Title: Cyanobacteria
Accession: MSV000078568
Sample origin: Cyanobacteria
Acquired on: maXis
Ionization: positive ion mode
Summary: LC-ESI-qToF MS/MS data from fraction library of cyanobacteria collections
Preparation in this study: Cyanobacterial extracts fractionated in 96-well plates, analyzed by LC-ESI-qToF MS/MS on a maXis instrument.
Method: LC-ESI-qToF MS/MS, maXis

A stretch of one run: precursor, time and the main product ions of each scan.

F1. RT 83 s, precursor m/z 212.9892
73.011 8
97.995 27
106.999 37
107.084 7
116.004 76
116.035 7
120.067 9
124.981 7
125.008 8
129.988 8
132.904 9
134.044 8
134.978 28
135.053 20
135.977 7
136.971 10
137.001 86
138.000 15
142.029 7
146.006 100
147.004 19
150.092 9
157.062 7
173.105 8
176.008 57
182.111 7
185.092 7
190.128 7

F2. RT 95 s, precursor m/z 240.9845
56.928 8
83.890 6
119.018 8
120.015 6
128.963 7
128.985 7
131.082 8
135.879 9
146.108 9
159.033 9
162.973 100
163.005 8
163.076 6
164.961 6
165.970 7
177.065 7
180.984 49
188.117 8
192.070 8
209.093 6
210.982 8
212.096 9
214.118 10
214.972 8
223.944 7
239.095 7
239.203 7
240.988 12

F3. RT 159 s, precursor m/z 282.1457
111.088 5
119.077 5
134.978 5
135.119 5
152.036 6
165.056 6
172.081 5
207.189 5
218.963 7
223.095 8
224.143 7
225.049 7
225.143 5
227.079 5
235.136 5
236.104 5
236.142 7
237.146 5
240.992 5
243.232 5
251.090 6
251.140 6
253.138 5
254.150 6
264.138 13
265.142 5
265.932 6
282.149 100

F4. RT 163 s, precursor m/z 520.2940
110.067 11
151.067 12
156.083 11
174.106 11
205.100 19
214.088 17
228.103 12
244.126 20
249.143 11
251.118 18
272.110 11
289.118 20
291.148 11
303.183 12
309.035 11
310.126 11
325.145 13
342.186 15
372.178 16
414.073 11
415.187 12
418.681 11
486.301 14
487.262 12
500.279 12
501.276 14
518.288 100
520.301 45

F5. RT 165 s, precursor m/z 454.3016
135.081 9
137.132 12
151.072 8
169.093 8
170.065 8
200.927 8
211.068 8
243.104 8
249.057 8
257.100 9
266.153 8
267.120 13
270.072 8
275.119 8
285.166 8
298.115 8
300.111 13
316.156 9
320.045 8
326.100 8
341.223 12
361.163 8
397.262 8
417.217 11
419.219 9
452.190 8
452.240 12
454.306 100

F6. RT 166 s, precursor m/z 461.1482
107.085 10
114.056 8
135.082 7
145.159 9
159.082 11
191.102 7
197.126 9
216.098 7
218.130 7
219.096 10
235.067 7
263.125 39
265.110 7
267.123 8
295.123 9
296.056 8
331.087 7
386.198 8
396.270 7
397.102 7
401.137 8
406.081 7
443.144 20
446.197 9
459.127 8
459.164 8
459.239 8
461.152 100

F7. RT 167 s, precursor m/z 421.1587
121.100 6
137.066 7
192.062 11
200.076 7
210.069 9
212.092 8
216.067 6
222.110 14
223.094 6
224.102 8
228.091 8
229.096 10
243.072 9
249.141 6
255.077 8
257.091 12
257.112 7
283.069 9
286.084 6
303.094 36
329.082 12
347.128 12
357.107 8
361.093 8
375.118 100
375.183 8
376.124 21
419.191 7

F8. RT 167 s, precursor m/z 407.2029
105.068 9
109.101 7
197.117 12
201.078 8
207.050 8
209.113 40
210.115 10
211.100 8
238.048 7
267.214 7
277.140 9
304.687 7
307.137 11
317.112 11
317.171 9
329.171 7
329.247 8
341.169 8
345.107 8
358.168 7
361.958 8
363.118 13
365.136 10
372.190 12
375.179 21
377.209 11
405.189 9
407.202 100

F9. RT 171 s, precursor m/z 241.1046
135.081 7
137.095 6
143.048 7
147.096 7
152.982 7
162.092 7
162.973 35
166.116 6
167.080 9
168.968 7
171.127 7
173.100 7
177.125 8
178.054 7
180.056 8
180.124 8
180.983 17
185.032 7
192.139 7
195.099 8
198.994 17
203.086 8
205.120 10
206.949 7
210.150 7
239.091 8
239.125 38
241.104 100

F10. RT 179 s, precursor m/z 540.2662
88.093 8
221.080 8
249.077 8
265.141 15
267.118 31
267.159 22
268.077 11
268.126 9
296.185 76
297.184 9
306.143 9
307.115 10
329.170 11
337.119 8
377.151 10
398.207 13
409.177 11
409.205 11
425.190 12
433.682 8
452.217 9
498.243 11
506.219 10
508.242 19
509.240 12
522.242 9
538.242 12
540.271 100

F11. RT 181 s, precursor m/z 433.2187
214.132 12
215.121 9
224.135 9
229.119 8
242.103 16
247.138 13
251.123 8
257.107 11
259.134 11
260.117 11
265.113 8
269.789 9
273.171 9
281.100 13
288.146 13
291.138 8
296.167 9
341.097 8
341.170 10
345.175 8
357.204 11
358.153 18
359.216 10
363.671 9
373.200 11
404.209 12
431.203 11
433.219 100

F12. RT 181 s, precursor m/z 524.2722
184.046 5
221.133 5
246.140 5
249.141 6
251.124 24
257.114 6
275.136 6
296.184 19
297.187 7
309.128 9
327.158 15
327.204 8
348.164 10
349.178 8
366.175 5
376.165 8
394.169 13
409.194 13
466.232 6
475.240 6
490.289 5
491.731 5
492.245 26
493.251 10
508.277 6
522.259 9
522.311 6
524.272 100

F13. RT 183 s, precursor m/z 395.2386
135.083 10
142.944 7
149.077 6
164.082 6
168.100 8
188.087 6
211.144 7
218.137 6
230.166 6
238.087 6
242.129 6
251.085 7
259.144 6
261.089 6
269.881 6
285.052 6
294.141 6
296.179 8
305.170 7
344.193 9
353.065 6
357.208 8
359.213 7
370.078 6
375.218 6
393.226 41
393.272 9
395.240 100

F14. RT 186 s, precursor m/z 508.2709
209.825 5
238.183 6
264.128 6
310.202 5
316.235 6
327.159 5
353.137 6
365.169 5
376.167 12
378.186 8
391.184 20
392.187 7
393.213 6
394.185 13
414.682 5
433.290 5
437.179 6
448.223 12
459.678 5
474.240 10
475.239 8
477.254 5
488.248 13
489.261 8
490.265 10
506.261 100
506.335 5
508.278 29

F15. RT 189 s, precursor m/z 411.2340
106.027 8
109.103 7
181.103 10
199.144 8
213.105 8
215.074 8
241.116 7
243.158 7
248.115 8
262.157 8
295.174 8
309.172 7
312.167 14
313.086 7
324.192 9
331.135 12
333.229 8
342.928 7
364.191 10
365.196 15
366.195 10
376.215 8
395.201 9
409.017 9
409.168 8
409.217 41
409.258 42
411.234 100

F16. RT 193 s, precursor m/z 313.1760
121.067 8
125.062 8
140.108 22
147.117 7
153.095 8
157.066 8
169.121 14
171.117 9
173.125 7
181.130 7
185.095 8
185.180 8
186.150 12
191.105 8
213.087 9
218.103 8
228.165 9
237.110 13
246.126 8
249.147 10
255.107 12
256.190 100
257.115 9
274.202 14
275.202 8
299.132 7
311.171 20
313.176 56

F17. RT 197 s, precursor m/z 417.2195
66.952 4
75.951 5
105.072 4
129.073 4
159.119 4
207.137 7
223.066 4
236.174 5
239.165 6
247.123 4
255.195 11
256.191 14
278.171 14
280.092 4
290.151 4
329.191 5
334.152 4
338.193 100
339.199 15
341.210 5
341.235 5
347.161 5
369.178 4
399.235 5
414.222 6
415.212 14
415.258 5
417.224 18

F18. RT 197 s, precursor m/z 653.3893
133.101 3
134.071 2
141.089 3
155.100 3
158.096 3
180.120 3
219.190 3
249.114 2
253.125 3
256.189 11
257.203 5
278.173 18
279.170 3
295.172 3
315.881 3
330.174 4
331.182 3
338.193 100
339.197 23
340.202 4
349.198 5
367.121 3
373.197 3
393.233 4
474.246 3
580.261 3
633.166 3
650.356 4

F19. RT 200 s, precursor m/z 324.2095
91.055 72
113.058 65
125.061 74
135.079 64
143.086 74
147.079 65
164.969 70
169.029 65
173.019 69
186.019 67
201.088 59
202.066 81
205.130 76
215.141 78
217.071 60
233.157 62
238.108 64
239.147 67
242.107 100
245.114 62
245.245 65
263.111 83
267.861 62
274.192 61
285.277 84
289.179 62
293.210 66
322.199 91

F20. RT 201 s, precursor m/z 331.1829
109.064 57
127.038 23
133.850 20
156.096 22
159.075 20
182.142 19
193.085 20
194.044 19
203.029 19
205.119 22
213.127 36
219.117 23
232.132 24
233.100 22
247.131 20
251.129 22
251.171 33
255.178 22
267.175 21
273.179 20
289.129 21
290.108 26
296.833 26
302.134 22
315.195 28
329.131 27
329.168 100
329.222 20

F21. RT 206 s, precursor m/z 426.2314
130.071 24
139.046 24
181.118 25
194.126 26
203.104 24
205.165 24
207.985 24
213.134 31
227.119 24
235.132 25
264.089 24
273.076 33
279.158 34
293.165 28
294.181 48
307.149 37
316.166 28
325.130 24
326.167 30
338.206 24
347.178 48
349.189 43
351.215 33
367.184 33
379.207 100
381.202 39
394.225 31
423.268 51

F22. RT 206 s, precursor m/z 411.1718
110.033 8
123.048 7
125.097 8
135.123 9
141.069 8
175.072 7
183.127 8
203.079 9
209.123 8
231.143 9
237.131 8
251.177 8
281.047 8
283.109 8
284.071 8
301.225 8
323.128 8
328.115 8
331.186 9
331.245 8
333.204 100
334.210 20
347.148 8
351.275 8
360.252 8
363.158 8
393.238 8
409.216 12

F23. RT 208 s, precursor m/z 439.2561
91.052 33
108.042 31
130.073 49
145.192 34
163.072 31
171.130 32
189.168 33
206.121 35
224.141 34
241.130 35
245.156 37
254.116 34
255.173 32
261.144 56
268.176 34
273.201 34
279.132 50
296.156 36
331.233 32
347.184 32
356.155 34
369.201 33
393.223 83
394.243 53
422.253 35
437.251 100
437.289 33
437.358 31

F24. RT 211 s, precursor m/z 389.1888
109.062 19
109.103 17
119.046 15
145.108 14
147.080 14
151.113 13
161.138 13
173.135 12
182.111 12
211.050 13
227.144 12
231.995 13
245.190 21
273.183 37
275.195 19
278.030 24
291.195 100
292.200 13
293.211 23
309.205 57
310.207 25
313.173 15
321.204 12
328.679 12
329.179 16
347.152 11
349.165 12
387.327 12

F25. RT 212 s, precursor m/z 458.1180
100.987 10
120.088 7
164.019 7
222.000 7
240.111 8
250.048 16
252.067 7
268.066 10
280.142 7
286.169 7
288.148 8
295.107 7
297.124 7
304.103 8
317.148 7
334.251 9
337.204 7
359.210 7
379.196 7
393.252 7
399.213 7
419.184 8
421.726 8
451.259 8
455.151 7
455.236 7
456.121 100
458.124 36

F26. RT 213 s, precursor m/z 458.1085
84.005 4
109.102 5
111.006 5
137.129 6
141.003 5
161.064 5
179.111 7
182.029 5
200.113 5
205.158 4
221.112 4
236.034 5
244.108 4
250.055 7
251.060 10
265.123 4
286.226 4
297.121 4
302.132 4
349.168 8
351.109 4
375.122 5
397.203 4
424.227 4
455.242 8
456.121 100
456.250 6
456.283 6

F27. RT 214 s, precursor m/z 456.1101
97.062 42
131.026 56
151.077 42
182.023 73
221.132 42
234.058 42
236.038 100
243.146 42
267.050 44
268.058 42
271.111 45
289.162 45
295.890 56
299.122 48
303.233 42
311.124 43
317.041 42
392.250 48
397.731 55
422.237 42
427.676 44
433.725 46
436.273 49
438.346 47
453.188 42
453.250 77
453.289 76
454.199 53

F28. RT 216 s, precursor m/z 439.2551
112.021 14
137.062 15
143.092 16
197.040 16
229.071 25
247.171 15
260.159 14
262.154 37
265.187 16
279.160 17
281.171 15
286.108 15
290.107 17
307.184 28
323.180 22
332.198 16
350.069 15
355.129 19
373.197 15
393.222 100
394.220 19
394.289 28
399.215 15
399.336 16
404.251 21
409.085 15
419.192 15
421.253 20

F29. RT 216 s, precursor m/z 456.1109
100.093 55
145.113 57
165.022 55
187.151 49
201.060 48
203.122 50
234.059 100
250.123 56
251.129 50
252.097 52
257.043 54
266.054 69
280.089 49
283.131 48
310.272 56
346.185 48
373.193 62
392.696 55
395.211 50
400.120 54
413.188 63
413.257 47
420.287 81
421.260 48
426.302 88
428.272 47
454.240 66
454.294 75

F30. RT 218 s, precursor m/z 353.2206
102.019 12
116.107 12
160.126 12
166.098 13
179.159 18
180.111 16
190.122 12
193.120 100
194.125 16
207.101 20
217.145 16
222.074 12
233.116 17
237.188 13
249.001 12
277.207 15
287.156 13
289.178 17
307.191 18
318.209 12
323.183 13
333.211 12
335.223 18
336.221 14
337.238 16
344.714 15
351.216 20
351.249 14

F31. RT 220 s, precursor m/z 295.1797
58.079 13
91.056 14
108.867 13
121.103 13
135.114 18
144.046 13
145.101 13
149.101 13
160.135 18
171.099 20
179.144 20
200.082 13
205.121 23
206.128 13
217.153 13
219.101 18
233.154 13
249.183 14
249.214 12
275.199 100
276.209 17
277.216 56
281.192 12
282.134 14
293.104 13
293.170 16
293.211 45
293.242 21

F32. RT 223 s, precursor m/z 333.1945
58.968 36
121.056 34
121.100 76
135.118 48
145.102 43
149.096 52
155.035 33
155.090 31
158.105 37
159.007 36
163.149 33
165.089 33
165.127 33
173.078 33
175.113 35
181.119 35
195.076 35
215.147 35
239.969 34
256.268 36
259.213 40
279.129 59
281.195 50
295.189 68
299.116 33
301.135 33
315.154 100
331.188 35

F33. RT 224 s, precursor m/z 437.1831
121.067 27
143.148 50
167.099 29
185.101 25
187.094 26
216.101 26
223.168 26
224.098 29
228.065 30
229.160 25
231.125 28
237.047 29
245.175 29
279.137 27
280.165 41
303.125 26
321.172 27
357.200 43
357.213 41
358.201 30
359.182 28
382.277 26
395.180 29
399.221 48
434.146 26
435.191 25
435.239 100
435.275 42

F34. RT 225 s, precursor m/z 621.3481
125.066 11
159.003 26
217.058 13
221.149 12
239.140 16
239.171 10
247.126 10
253.153 10
295.117 11
301.136 12
311.183 81
312.191 22
313.186 20
315.155 28
333.164 85
333.203 100
334.168 31
334.209 41
335.165 14
335.219 44
336.216 11
340.669 11
347.218 16
349.200 26
373.162 10
452.270 10
477.796 10
619.362 13

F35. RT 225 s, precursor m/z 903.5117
125.089 11
138.098 11
140.986 58
141.029 11
143.054 12
147.114 10
156.984 13
233.120 17
251.135 17
255.234 11
275.202 11
277.113 20
295.120 16
310.093 11
329.129 14
456.118 19
470.231 17
489.269 12
492.090 24
574.303 11
582.791 11
589.738 13
615.342 100
616.342 41
617.345 12
632.337 12
643.019 10
653.298 18

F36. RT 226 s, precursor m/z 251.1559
95.084 30
105.066 31
107.083 27
121.097 33
125.057 28
125.096 30
137.094 32
137.899 27
154.988 35
159.002 40
168.086 34
168.956 32
169.119 36
179.144 61
180.074 55
185.012 44
189.053 31
189.135 39
189.161 49
190.091 29
193.099 33
195.117 33
199.154 35
208.124 32
217.159 32
235.171 100
247.906 42
249.143 62

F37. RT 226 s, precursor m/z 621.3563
128.016 13
159.085 14
174.035 12
217.094 12
224.098 13
227.171 13
264.132 12
311.181 100
312.186 18
313.162 16
315.150 30
324.687 13
333.163 56
333.202 70
334.165 16
334.201 33
335.180 14
335.218 32
336.219 16
337.701 12
341.197 12
347.208 19
349.204 13
353.226 22
355.162 12
377.230 16
479.295 13
524.259 15

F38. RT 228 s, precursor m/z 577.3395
121.102 58
141.057 64
155.045 58
208.992 53
209.144 54
223.098 52
225.106 54
261.117 62
282.147 54
286.310 95
287.167 100
289.135 57
290.219 52
296.298 55
307.226 87
311.174 82
353.235 81
358.658 58
369.099 56
404.162 52
415.132 59
423.223 63
427.289 64
439.204 58
453.014 53
497.167 60
497.254 59
514.778 56

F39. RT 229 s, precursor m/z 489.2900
129.059 14
136.978 11
156.038 11
156.921 15
158.105 10
182.079 11
189.105 10
233.111 11
251.163 11
263.124 11
263.149 12
275.165 14
292.181 13
309.082 11
315.128 16
317.098 12
320.174 10
335.135 12
353.727 12
354.172 20
358.232 10
368.090 11
384.236 11
410.176 11
456.119 100
457.128 26
458.144 13
472.255 11

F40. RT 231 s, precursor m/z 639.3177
107.090 33
185.025 34
201.065 34
207.099 61
213.079 36
216.107 34
239.100 34
273.208 34
279.150 37
307.154 39
329.184 33
351.176 40
353.231 47
365.233 69
367.045 33
367.230 57
369.204 53
372.148 37
395.205 73
408.019 40
463.268 33
515.441 41
569.717 38
577.322 100
578.338 56
591.096 34
598.331 33
601.343 34

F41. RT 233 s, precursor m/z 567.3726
176.032 5
176.963 5
177.132 5
199.025 4
205.856 5
227.062 5
237.098 5
241.194 4
252.172 5
274.215 5
293.169 5
294.141 9
295.189 100
296.188 27
297.193 12
309.113 5
313.194 5
336.217 5
366.092 5
390.172 5
393.216 5
393.729 5
409.221 5
473.726 5
485.789 5
530.031 5
535.326 6
536.145 6

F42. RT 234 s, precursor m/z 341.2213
59.019 38
119.091 33
132.107 32
136.072 33
149.136 32
156.075 55
163.113 33
165.125 33
184.028 47
185.136 33
202.178 35
206.101 48
207.117 34
209.129 34
211.096 51
215.072 33
224.917 32
236.223 33
259.171 33
261.145 100
263.036 33
273.144 51
275.202 70
280.008 36
281.188 46
289.161 37
299.164 33
339.245 38

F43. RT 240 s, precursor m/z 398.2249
108.083 51
131.089 50
135.042 64
151.071 55
163.204 53
177.999 58
187.099 77
197.193 60
227.113 56
245.028 60
252.096 55
258.118 53
260.142 65
280.124 57
284.152 58
294.163 51
311.288 52
317.150 67
317.203 74
319.164 72
355.228 53
357.282 51
362.222 51
362.264 51
366.670 67
369.206 59
378.236 53
395.232 100

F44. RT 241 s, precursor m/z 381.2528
128.041 7
171.118 11
181.159 6
187.145 5
190.061 6
198.895 5
202.045 6
208.074 6
242.924 5
252.959 5
265.154 7
271.782 5
277.123 5
281.133 8
296.187 5
300.673 5
305.064 7
321.192 5
325.131 5
331.219 5
342.245 5
343.118 7
349.205 5
377.215 6
378.234 10
378.763 6
379.200 7
379.247 100

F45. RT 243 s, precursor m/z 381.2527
89.922 4
101.058 4
125.131 4
171.120 5
195.100 4
208.074 4
223.133 4
231.191 5
237.163 7
241.138 7
244.120 5
246.167 5
247.138 5
259.107 4
273.938 5
281.136 16
289.226 5
292.198 4
306.160 5
313.205 4
329.190 5
332.216 4
342.142 4
363.024 4
372.309 4
378.234 9
379.246 100
379.693 6

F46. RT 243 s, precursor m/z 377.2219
96.051 39
107.087 31
127.075 31
136.073 33
138.090 58
145.103 31
147.116 30
152.083 30
159.117 31
170.098 35
173.096 30
185.009 31
235.119 32
243.182 30
248.169 32
249.189 34
272.179 36
275.168 30
290.177 41
296.095 35
296.722 32
315.837 30
326.244 40
331.194 30
359.215 30
360.233 30
361.295 30
375.210 100

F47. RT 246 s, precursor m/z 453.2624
111.083 82
143.087 77
163.034 71
163.148 97
165.088 77
194.115 72
203.102 71
212.034 80
219.127 77
223.124 85
253.067 79
274.215 90
278.113 100
297.198 72
309.102 74
313.130 72
334.170 85
339.157 82
346.214 87
368.093 89
376.223 74
385.227 71
404.213 92
415.228 75
420.296 74
437.241 72
438.240 82
438.307 75

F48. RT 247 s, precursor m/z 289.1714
107.085 46
111.106 69
121.064 45
122.109 56
145.067 46
150.917 45
152.951 41
158.107 45
174.102 41
175.112 37
177.159 44
181.127 49
184.968 41
187.096 46
201.223 54
218.097 59
223.166 39
228.083 41
231.143 43
245.187 38
256.124 50
266.059 41
271.241 52
273.184 100
273.214 60
274.225 45
287.160 56
287.199 43

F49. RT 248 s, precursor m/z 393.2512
135.077 30
137.059 62
137.131 31
138.067 78
149.100 30
154.095 27
156.097 28
157.103 28
159.082 30
173.135 29
193.051 32
201.130 28
201.164 27
205.091 28
220.115 28
223.101 35
242.208 31
274.258 29
278.156 42
311.137 30
313.148 28
343.092 35
345.148 36
346.003 34
360.250 100
361.257 61
372.738 33
391.237 37

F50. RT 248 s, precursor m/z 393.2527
109.102 16
135.084 13
136.072 14
137.059 14
149.024 30
155.092 14
163.113 14
170.119 15
177.156 14
179.068 15
207.091 15
229.124 13
253.160 14
261.116 13
270.190 13
291.161 14
303.135 14
307.955 13
315.148 19
315.177 13
319.238 15
325.124 14
342.166 16
360.257 100
361.259 27
362.258 20
390.261 13
391.217 21

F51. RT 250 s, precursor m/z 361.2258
124.904 17
131.090 16
137.062 16
143.071 15
149.097 15
155.084 26
155.105 18
158.934 17
159.117 15
161.061 19
166.128 15
173.129 15
185.139 22
186.074 17
205.158 29
206.170 18
236.119 17
290.890 17
297.192 15
299.211 28
313.071 19
313.142 16
321.146 18
323.091 15
328.227 23
339.128 17
359.182 23
359.222 100
